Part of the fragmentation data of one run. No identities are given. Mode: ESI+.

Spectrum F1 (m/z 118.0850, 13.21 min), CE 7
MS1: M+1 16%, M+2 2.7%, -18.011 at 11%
{118.085, 999}
{103.054, 40}

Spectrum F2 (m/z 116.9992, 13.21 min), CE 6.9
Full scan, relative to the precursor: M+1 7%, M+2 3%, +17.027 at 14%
{116.999, 999}
{101.077, 15}

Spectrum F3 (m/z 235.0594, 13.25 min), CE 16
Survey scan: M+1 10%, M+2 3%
{235.059, 999}
{217.049, 149}
{217.064, 76}
{158.127, 59}
{190.042, 41}

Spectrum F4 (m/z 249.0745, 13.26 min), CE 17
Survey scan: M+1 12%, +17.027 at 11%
{249.074, 999}
{232.076, 160}
{149.028, 136}
{158.976, 124}
{223.972, 94}
{202.086, 92}
{138.951, 90}
{159.043, 88}
{143.113, 75}
{179.128, 74}
{233.117, 68}
{223.149, 67}
{174.074, 62}
{231.063, 60}
{175.032, 57}
{115.056, 52}
{162.124, 52}
{136.003, 51}
{160.046, 48}
{233.085, 43}
{106.060, 43}
{107.017, 41}

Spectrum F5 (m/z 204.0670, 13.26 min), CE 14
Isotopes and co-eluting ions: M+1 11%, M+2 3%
{159.045, 999}
{103.020, 956}
{131.014, 740}
{204.067, 541}
{160.047, 167}
{147.046, 139}
{141.033, 130}
{135.009, 115}
{104.022, 106}
{145.031, 97}
{148.040, 79}
{132.018, 77}
{117.034, 57}
{102.999, 57}
{162.054, 52}
{176.071, 50}
{119.013, 42}
{186.055, 40}
{129.032, 39}
{161.040, 38}
{102.984, 37}
{130.030, 35}

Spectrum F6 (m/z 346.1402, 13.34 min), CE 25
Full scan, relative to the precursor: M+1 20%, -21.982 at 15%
{143.080, 999}
{346.137, 90}
{113.107, 72}
{164.115, 67}
{218.141, 67}
{162.985, 63}
{131.114, 62}
{339.212, 60}
{203.127, 56}
{127.120, 55}
{100.106, 50}
{124.083, 48}
{202.087, 48}
{136.059, 44}
{125.069, 44}
{221.093, 42}
{146.081, 42}
{130.050, 41}
{256.944, 38}
{152.116, 37}
{152.034, 36}
{226.156, 36}

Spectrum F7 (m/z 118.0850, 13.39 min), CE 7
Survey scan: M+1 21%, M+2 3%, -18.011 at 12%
{118.085, 999}
{116.999, 416}
{118.057, 57}
{117.999, 12}

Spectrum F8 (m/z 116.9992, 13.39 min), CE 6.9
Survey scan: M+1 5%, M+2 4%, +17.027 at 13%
{116.999, 999}
{117.071, 72}
{116.108, 13}
{116.070, 12}

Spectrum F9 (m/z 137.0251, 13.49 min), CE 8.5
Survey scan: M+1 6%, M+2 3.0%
{137.025, 999}
{119.016, 193}
{120.047, 50}
{105.999, 48}
{121.983, 39}
{119.034, 38}
{108.013, 36}
{106.992, 35}
{121.064, 26}
{121.038, 25}
{119.933, 7}

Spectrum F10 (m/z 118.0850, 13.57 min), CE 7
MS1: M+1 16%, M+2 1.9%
{118.085, 999}
{103.051, 26}

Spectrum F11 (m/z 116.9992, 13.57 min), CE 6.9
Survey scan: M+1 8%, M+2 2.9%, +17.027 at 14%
{116.999, 999}
{100.076, 10}

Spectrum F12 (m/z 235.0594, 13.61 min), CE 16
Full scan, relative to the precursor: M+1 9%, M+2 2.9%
{235.059, 999}
{166.944, 61}
{217.047, 54}
{174.074, 48}
{217.124, 37}
{103.018, 15}
{189.111, 14}

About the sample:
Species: Homo sapiens
Instrument: Agilent 6550 QTOF
Sample: clinical group: unexplained infertility; material: follicular fluid; method: HILIC positive mode; fertility status: UI; sample source: Follicular fluid
Study: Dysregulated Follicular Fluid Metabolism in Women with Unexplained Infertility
